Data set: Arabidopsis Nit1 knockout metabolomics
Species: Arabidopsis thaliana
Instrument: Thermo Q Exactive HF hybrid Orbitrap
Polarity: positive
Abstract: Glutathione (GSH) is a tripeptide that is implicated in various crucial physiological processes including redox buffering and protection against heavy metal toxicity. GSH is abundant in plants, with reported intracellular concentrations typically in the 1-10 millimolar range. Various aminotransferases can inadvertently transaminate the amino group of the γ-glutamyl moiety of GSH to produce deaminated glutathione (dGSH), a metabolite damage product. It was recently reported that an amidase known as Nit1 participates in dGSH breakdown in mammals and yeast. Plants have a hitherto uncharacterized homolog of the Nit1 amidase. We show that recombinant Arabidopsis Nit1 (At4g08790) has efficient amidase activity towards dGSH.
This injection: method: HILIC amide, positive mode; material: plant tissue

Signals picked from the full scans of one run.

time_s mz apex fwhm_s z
396 492.244 2.2e6 3 1
396 402.140 1.5e6 3 1
396 163.112 1.3e6 4 -
397 490.192 2.1e6 3 1
398 164.111 5.0e6 5 1
398 524.177 3.5e6 3 -
398 411.187 2.1e6 3 1
398 355.187 2.1e6 3 1
398 355.118 2.0e6 4 1
398 251.106 1.6e6 3 -
398 391.121 1.5e6 5 1
398 319.140 1.2e6 3 1
398 356.171 1.0e6 2 -
398 207.138 1.0e6 3 -
398 222.043 1.0e6 2 -
398 100.076 6.4e6 3 -
398 235.111 3.6e6 3 1
398 240.101 2.9e6 6 -
398 340.161 1.1e6 3 -
398 466.192 1.1e6 3 -
398 145.109 7.7e6 3 1
398 88.076 6.7e6 5 -
398 176.074 6.5e6 3 1
398 213.091 5.3e6 3 -
398 231.134 3.8e6 3 1
398 161.063 3.0e6 2 -
398 239.113 1.5e6 3 -
398 130.086 1.4e6 3 -
398 132.084 1.2e6 2 -
398 84.911 1.2e6 7 -
398 276.098 1.1e6 2 -
398 84.081 1.1e6 2 -
398 225.076 1.0e6 3 -
399 191.085 5.2e6 3 1
399 303.146 4.7e6 3 1
399 256.139 2.5e6 3 1
399 118.065 1.7e6 8 -
399 196.078 1.4e6 4 -
399 148.079 1.3e6 3 -
399 352.161 5.1e6 3 1
399 146.060 4.5e6 3 1
400 240.146 8.0e6 3 1
400 240.072 4.6e6 2 -
400 185.045 3.5e6 2 -
400 199.063 2.9e6 4 -
400 313.086 2.2e6 2 -
400 232.120 1.2e6 25 -
400 91.029 1.0e6 2 -
400 160.061 5.8e6 3 -
400 191.143 4.4e6 2 1
400 265.112 3.3e6 6 1
400 335.061 3.0e6 2 -
400 352.103 2.8e6 2 -
400 471.177 2.4e6 3 1
400 217.119 2.2e6 2 -
400 560.234 2.0e6 3 1
400 588.266 1.8e6 2 1
400 454.229 1.7e6 2 -
400 397.161 1.6e6 2 -
400 355.150 1.6e6 2 -
400 170.118 1.6e6 4 -
400 224.974 1.5e6 2 -
400 111.092 1.3e6 7 -
400 419.192 1.2e6 1 -
400 431.002 1.2e6 2 -
400 170.081 1.2e6 2 -
400 300.166 1.1e6 2 -
400 188.128 1.0e6 3 -
400 85.065 1.0e6 2 -
401 100.076 6.4e6 2 -
401 385.054 6.1e6 2 1
401 183.149 4.7e6 2 -
401 100.112 2.7e6 2 -
401 228.202 1.3e6 2 -
401 230.114 1.2e6 2 -
401 276.185 1.0e6 2 -
401 83.086 1.0e6 2 -
401 230.153 6.4e6 2 -
401 118.086 3.2e6 7 -
401 260.191 2.7e6 3 -
401 84.045 2.7e6 5 -
401 129.139 2.4e6 3 -
401 328.197 1.5e6 2 -
401 384.177 6.5e6 2 1
401 355.187 5.6e6 2 1
401 567.267 3.0e6 2 -
401 209.085 1.3e6 3 -
401 293.114 1.1e6 2 -
401 400.245 1.1e6 2 -
401 254.117 1.1e6 5 -
402 125.071 8.8e6 2 1
402 234.020 8.2e6 3 1
402 321.095 3.7e6 3 -
402 95.060 3.5e6 2 -
402 393.143 3.0e6 2 1
402 112.896 2.8e6 2 -
402 338.139 1.6e6 2 -
402 377.075 7.5e6 2 1
402 88.076 6.7e6 7 -
402 328.187 5.0e6 3 1
402 292.133 4.3e6 2 -
402 144.079 1.3e6 3 -
403 366.143 3.9e6 2 -
403 74.097 2.8e6 9 -
403 386.182 1.9e6 3 1
403 100.076 6.2e6 4 -
404 181.038 6.1e6 2 -
404 385.107 1.1e6 3 1
404 112.112 1.1e6 6 -
404 169.074 5.2e6 4 1
404 132.121 4.2e6 3 -
404 124.923 2.9e6 1 -
404 188.071 6.2e6 3 1
404 112.896 5.2e6 4 -
404 281.009 3.2e6 2 1
404 243.053 2.5e6 2 1
404 103.054 2.0e6 2 1
404 396.151 1.6e6 3 -
404 114.893 1.6e6 5 -
404 280.819 1.5e6 4 -
404 417.080 1.1e6 2 1
405 325.960 3.1e6 3 1
405 118.065 1.6e6 8 1
406 100.076 4.6e6 2 -
406 409.921 2.8e6 3 1
406 202.918 1.3e6 3 -
406 506.206 1.2e6 2 1
406 380.218 2.0e6 2 1
407 581.164 3.3e6 3 1
407 560.235 3.0e6 2 1
407 619.120 1.1e6 3 1
408 76.076 1.7e6 3 -
408 100.076 4.2e6 3 -
409 137.063 4.0e6 3 1
409 299.116 4.0e6 3 1
409 88.076 3.5e6 3 -
409 240.082 1.4e6 19 -
409 79.990 1.2e6 3 -
409 417.035 1.1e6 3 1
409 201.046 1.8e6 4 -
409 123.928 1.5e6 4 -
410 163.090 7.5e6 4 1
410 443.095 1.8e6 3 1
410 422.166 1.1e6 3 1
410 100.076 4.0e6 7 -
411 100.076 3.5e6 2 -
411 304.080 1.1e6 3 -
412 160.108 7.2e6 3 1
412 79.990 1.6e6 3 -
412 208.014 7.3e6 3 1
412 144.102 2.9e6 4 1
412 291.975 1.8e6 3 1
413 86.097 3.7e6 3 1
413 556.015 6.8e6 3 1
413 182.058 4.2e6 4 1
413 518.059 2.9e6 3 1
413 242.061 2.3e6 3 1
413 400.146 2.0e6 3 1
413 238.093 1.6e6 3 1
413 438.102 1.5e6 2 1
413 639.977 1.3e6 2 1
414 122.919 1.4e6 7 -
414 409.130 1.1e6 3 -
415 123.928 2.6e6 6 -
415 307.079 2.3e6 2 1
415 201.089 1.0e6 17 1
417 392.075 1.3e6 3 1
418 122.930 2.1e6 11 -
418 79.990 1.4e6 7 -
419 626.693 4.5e6 8 1
419 710.655 2.9e6 8 1
419 184.020 2.0e6 18 1
419 794.616 1.9e6 8 1
419 462.767 1.8e6 8 -
419 126.921 1.7e6 11 -
419 546.729 1.5e6 9 -
419 880.576 1.4e6 8 1
419 878.577 1.1e6 8 -
419 378.805 1.1e6 9 -
419 294.844 4.2e6 10 1
419 210.883 1.7e6 11 -
419 234.126 1.6e6 16 -
419 72.710 1.4e6 11 -
421 100.076 4.0e6 6 -
421 150.095 8.2e6 2 1
421 188.051 3.4e6 3 1
422 282.178 2.3e6 3 1
422 164.093 1.1e6 3 -
422 86.097 9.0e6 1 -
422 146.165 8.0e6 4 -
422 88.076 6.0e6 3 -
422 74.097 2.8e6 2 -
422 222.197 2.7e6 2 1
422 126.137 1.9e6 3 -
422 291.234 1.4e6 2 -
423 261.156 2.7e6 3 1
423 217.119 2.4e6 3 1
423 321.095 2.4e6 4 1
423 353.171 2.2e6 3 1
423 386.218 1.1e6 3 1
423 208.014 7.9e6 3 1
423 291.975 1.6e6 3 -
423 441.179 1.3e6 4 1
424 130.086 2.6e6 4 1
424 171.113 1.4e6 3 -
424 74.097 2.9e6 2 -
424 84.045 1.3e6 8 -
425 202.126 3.9e6 34 1
425 188.111 2.0e6 31 1
425 128.146 1.9e6 3 -
425 166.086 1.0e6 31 -
425 146.064 9.0e6 10 -
427 392.075 4.6e6 3 1
427 207.066 2.4e6 3 1
427 290.064 1.3e6 4 1
427 332.135 5.5e6 5 1
427 74.097 3.0e6 3 -
429 267.111 1.5e6 5 1
429 84.045 1.1e6 2 1
429 307.079 2.0e6 2 1
429 180.088 1.2e6 4 1
430 129.122 6.1e6 3 1
430 342.141 3.4e6 3 1
430 380.097 2.4e6 3 1
430 208.181 1.7e6 3 1
431 146.064 8.6e6 6 -
431 88.076 7.0e6 8 -
431 74.097 3.5e6 4 -
431 252.207 3.5e6 2 1
431 118.065 1.7e6 30 -
431 332.248 1.3e6 2 1
431 84.045 1.2e6 6 -
431 396.177 1.1e6 2 1
431 325.140 2.9e6 2 1
431 793.330 1.2e6 2 1
432 100.076 5.9e6 12 -
432 146.081 3.2e6 2 1
432 323.057 3.1e6 3 1
433 576.229 4.7e6 2 1
433 74.097 2.9e6 2 1
433 597.159 1.5e6 3 1
433 381.177 1.3e6 3 1
433 386.131 5.3e6 2 1
433 224.078 4.8e6 2 1
433 335.074 2.0e6 9 -
433 483.114 1.3e6 2 1
433 542.000 1.3e6 2 1
433 504.044 1.3e6 2 1
434 146.165 5.8e6 3 -
434 256.202 2.1e6 2 1
434 303.193 1.7e6 2 1
435 88.076 7.2e6 5 -
435 74.097 3.3e6 4 1
435 217.119 7.5e6 2 1
435 282.120 3.4e6 2 1
435 255.074 1.6e6 3 1
436 146.165 6.7e6 6 -
436 132.102 2.3e6 9 -
436 393.080 1.2e6 2 -
437 70.065 3.7e6 1 1
437 578.245 2.4e6 2 1
437 70.065 8.8e6 2 1
437 271.151 6.6e6 2 1
437 118.069 6.3e6 3 1
437 137.079 5.0e6 3 -
437 158.061 4.9e6 3 1
437 133.032 3.7e6 3 -
437 522.201 3.2e6 3 1
437 439.219 2.7e6 3 1
437 104.053 1.2e6 4 -
437 136.517 1.1e6 2 -
437 135.643 1.0e6 3 -
438 300.166 1.7e6 3 -
439 305.121 4.9e6 3 1
439 255.098 4.5e6 3 1
439 323.092 4.2e6 7 -
439 123.055 1.8e6 3 -
439 578.209 1.1e6 2 -
439 250.147 4.5e6 2 1
439 203.103 1.4e6 3 -
440 101.042 6.8e6 2 -
440 288.104 2.9e6 3 1
440 241.059 1.1e6 3 -
440 221.092 1.0e6 3 1
440 422.166 6.5e6 4 1
440 225.076 3.8e6 3 1
440 118.086 3.6e6 3 -
440 409.111 3.6e6 3 1
440 443.095 3.4e6 5 1
440 432.187 2.8e6 3 1
440 207.065 2.2e6 2 1
440 335.074 1.8e6 4 -
440 100.076 5.3e6 7 -
440 386.151 2.1e6 3 1
440 348.196 2.0e6 3 1
440 134.081 1.3e6 3 -
441 244.213 8.5e6 2 1
441 309.041 6.6e6 3 1
441 246.134 5.4e6 7 1
441 74.097 3.5e6 8 1
442 260.053 7.0e6 10 1
442 146.165 5.6e6 9 -
442 279.111 1.7e6 7 1
442 247.079 1.4e6 3 1
442 267.111 1.2e6 8 -
442 118.061 1.1e6 3 -
443 197.033 8.0e6 2 1
443 181.058 3.9e6 3 1
443 380.078 3.5e6 4 -
443 375.092 2.7e6 4 1
443 88.076 6.6e6 6 -
443 141.066 6.3e6 3 1
443 492.148 3.6e6 4 1
443 160.097 1.5e6 3 -
444 118.086 5.4e6 4 1
445 88.076 6.8e6 5 -
445 284.090 5.1e6 6 1
445 212.176 4.0e6 3 1
445 413.048 2.7e6 4 1
445 237.085 2.3e6 3 1
445 215.102 2.3e6 3 1
445 234.020 2.1e6 7 -
445 268.116 1.5e6 6 1
445 379.083 1.1e6 4 -
445 350.087 3.1e6 3 1
445 553.180 2.1e6 3 1
445 221.031 2.0e6 8 -
446 180.087 6.1e6 12 1
446 198.097 3.4e6 12 1
446 359.086 1.9e6 3 1
446 353.171 1.5e6 3 1
446 127.039 1.5e6 12 -
446 85.029 1.4e6 12 -
446 131.129 2.9e6 7 -
446 145.050 2.3e6 11 1
446 116.071 2.1e6 13 -
446 200.032 1.5e6 3 1
447 201.171 6.3e6 3 1
447 100.076 4.7e6 2 -
447 74.097 3.5e6 3 -
447 217.051 3.3e6 7 1
447 337.090 2.6e6 2 1
447 244.080 2.1e6 6 1
447 249.037 1.6e6 9 -
447 289.987 2.9e6 3 -
447 525.195 1.4e6 2 1
448 214.075 9.2e6 3 1
448 252.031 7.9e6 3 1
448 274.013 4.1e6 3 1
448 236.057 2.2e6 3 -
448 72.045 3.9e6 2 -
448 397.166 1.8e6 3 1
448 230.139 1.5e6 2 1
448 134.081 1.3e6 6 -
449 349.090 1.0e6 3 -
450 553.180 3.4e6 4 1
450 147.090 2.6e6 3 -
450 527.984 1.3e6 4 -
450 394.201 1.1e6 4 1
450 128.082 1.1e6 3 -
450 277.122 3.2e6 2 1
450 314.145 2.1e6 5 1
451 328.140 8.4e6 2 1
451 490.028 5.5e6 3 1
451 219.134 4.7e6 3 1
451 240.127 4.5e6 2 1
451 142.069 3.7e6 3 1
451 242.158 3.6e6 13 1
451 410.071 2.9e6 3 1
451 245.150 2.6e6 2 1
451 286.150 2.2e6 5 -
451 474.054 1.8e6 3 1
451 497.130 1.7e6 2 1
451 515.224 1.6e6 2 1
451 196.064 1.5e6 3 -
451 204.087 1.4e6 3 -
451 97.089 1.4e6 2 -
451 96.081 1.4e6 3 -
451 102.055 1.3e6 5 -
451 149.063 1.2e6 4 -
451 339.094 1.1e6 2 -
451 314.181 1.1e6 2 -
451 158.081 3.6e6 3 1
451 98.060 2.5e6 1 -
451 394.097 1.5e6 3 1
451 192.051 1.5e6 3 1
451 315.134 1.3e6 2 -
451 176.092 1.2e6 3 -
451 378.140 1.7e6 2 1
452 120.066 1.5e6 3 -
452 176.074 1.2e6 3 -
452 98.060 8.9e6 2 1
452 160.079 8.6e6 5 1
452 391.127 7.3e6 2 1
452 307.079 5.3e6 2 -
452 399.069 4.1e6 2 1
452 299.056 3.2e6 2 1
452 249.037 1.4e6 2 -
452 537.206 1.4e6 4 1
452 133.110 1.0e6 2 -
